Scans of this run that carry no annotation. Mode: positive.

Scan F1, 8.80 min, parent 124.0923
mz,intensity
124.088,100
123.081,17
124.042,15
123.962,7

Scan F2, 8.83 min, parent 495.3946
mz,intensity
98.985,100
435.357,22
436.361,17
493.549,12
267.174,11
457.331,11
268.178,7
116.994,7
311.186,6
203.145,5

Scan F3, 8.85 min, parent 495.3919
mz,intensity
98.985,100
267.172,21
435.357,15
116.997,14
392.916,13
229.052,11
492.579,8
85.094,7
87.042,7
266.250,6

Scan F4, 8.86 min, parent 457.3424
mz,intensity
457.348,100
81.069,9
281.850,9
416.315,8
455.468,6

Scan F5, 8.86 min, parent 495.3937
mz,intensity
98.986,100
267.172,13
492.568,11
256.234,9
447.303,9
435.369,8
457.923,8
421.232,8
171.138,7
457.356,7

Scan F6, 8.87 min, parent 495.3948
mz,intensity
98.985,100
267.172,16
116.996,15
435.363,10
457.345,10
243.279,4
267.116,3
436.397,3
295.296,3
492.542,3

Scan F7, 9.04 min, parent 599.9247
mz,intensity
255.232,100
599.924,78
227.202,54
228.204,43
87.042,22
311.293,21
256.235,15
198.011,13
95.084,12
580.375,12

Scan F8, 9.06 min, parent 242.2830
mz,intensity
242.283,100
85.103,17

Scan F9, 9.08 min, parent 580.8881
mz,intensity
580.892,100
227.197,66
255.229,41
577.908,27
578.910,27
228.207,27
579.257,25
333.189,23
282.275,22
107.972,20

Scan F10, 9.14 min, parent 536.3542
mz,intensity
282.281,100
299.310,46
87.045,34
198.908,27
536.361,27
227.205,27
183.084,14
355.069,14
199.913,14
533.335,14

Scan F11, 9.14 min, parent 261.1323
mz,intensity
261.133,100
182.083,13

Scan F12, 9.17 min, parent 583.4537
mz,intensity
583.459,100
581.437,82
283.268,38
565.456,29
580.241,27
581.281,25
204.151,23
197.157,20
117.091,19
152.096,17

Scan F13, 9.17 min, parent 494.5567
mz,intensity
98.984,100
435.369,27
436.369,15
267.173,11
227.198,11
452.954,10
457.346,9
437.403,8
116.997,8
89.060,7

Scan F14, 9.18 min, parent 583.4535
mz,intensity
581.438,100
583.456,45
175.132,7
283.281,7
117.089,5
581.341,4
581.250,4
581.286,3
494.300,3
250.978,3

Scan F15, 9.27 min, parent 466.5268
mz,intensity
98.985,100
108.090,83
464.477,65
197.231,59
133.092,58
132.029,55
371.098,55
307.279,53
179.092,52
297.077,48

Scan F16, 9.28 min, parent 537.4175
mz,intensity
282.279,100
537.415,28
281.298,19
255.227,15
100.076,14
281.051,11
299.304,10
198.913,9
284.286,9
142.945,7

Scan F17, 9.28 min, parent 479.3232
mz,intensity
98.985,100
479.327,38
436.365,18
311.138,11
267.175,10
87.045,9
283.223,8
146.104,7
171.133,7
197.115,7

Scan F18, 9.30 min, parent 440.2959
mz,intensity
438.504,100
100.987,21
98.985,19
87.043,15
88.051,12
137.055,11
438.421,11
261.175,10
438.215,8
239.142,8

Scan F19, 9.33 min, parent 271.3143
mz,intensity
99.118,100
113.137,80
138.043,66
204.886,54
269.088,51

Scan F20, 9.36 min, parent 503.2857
mz,intensity
503.284,100
307.250,13
501.290,10
79.059,9
117.089,9
229.229,9
500.322,8
268.812,8
500.138,8
176.137,7

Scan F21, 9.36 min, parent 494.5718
mz,intensity
494.570,100
98.985,55
435.358,10
267.129,7
492.553,6
267.169,6
183.166,6
457.339,6
247.176,5
158.968,5

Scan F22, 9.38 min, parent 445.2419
mz,intensity
445.239,100
443.336,26
443.299,17
419.184,11
183.162,10
399.248,9
390.353,9
300.106,9
369.202,9
171.136,8

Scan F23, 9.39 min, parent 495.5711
mz,intensity
495.567,100
98.984,49
436.364,18
435.380,13
435.406,12
116.995,10
285.812,8
267.112,7
87.042,6
173.176,6

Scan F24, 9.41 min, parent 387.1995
mz,intensity
387.198,100
385.267,17
341.196,11
342.195,7
339.346,7
184.897,7
385.334,7
295.191,5
345.324,4
357.190,4

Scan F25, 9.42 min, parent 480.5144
mz,intensity
480.517,100
98.986,39
311.136,12
203.136,11
478.410,11
89.059,9
227.203,8
283.174,8
267.172,8
463.278,8

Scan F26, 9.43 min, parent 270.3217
mz,intensity
85.103,100
119.084,73
85.067,62
189.111,62
95.049,51
172.065,47

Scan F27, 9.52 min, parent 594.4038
mz,intensity
594.407,100
592.459,37
591.381,29
310.312,23
203.132,22
309.321,19
283.262,18
87.046,16
186.128,14
591.509,14

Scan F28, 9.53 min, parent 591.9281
mz,intensity
255.233,100
589.351,99
310.312,79
589.950,74
227.204,66
588.539,61
589.423,55
393.273,53
87.048,51
254.267,50

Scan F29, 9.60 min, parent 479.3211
mz,intensity
479.324,100
98.984,73
267.178,24
256.263,22
436.368,13
228.236,12
435.358,11
116.994,11
169.195,7
471.672,7

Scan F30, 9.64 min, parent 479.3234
mz,intensity
479.324,100
98.984,77
267.172,13
298.289,7
85.103,6
116.994,6
342.097,5
268.173,5
187.146,4
437.353,4

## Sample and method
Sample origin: Homo sapiens
Mass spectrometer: maXis impact HD
Preparation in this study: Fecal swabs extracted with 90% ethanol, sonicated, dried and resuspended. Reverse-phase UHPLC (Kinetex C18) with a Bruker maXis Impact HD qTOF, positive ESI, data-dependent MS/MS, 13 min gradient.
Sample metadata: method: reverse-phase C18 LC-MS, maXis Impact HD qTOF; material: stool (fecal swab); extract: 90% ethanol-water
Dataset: American Gut Phase 1 - Metabolomics
Tags: human, stool, fecal, metabolome
Accession: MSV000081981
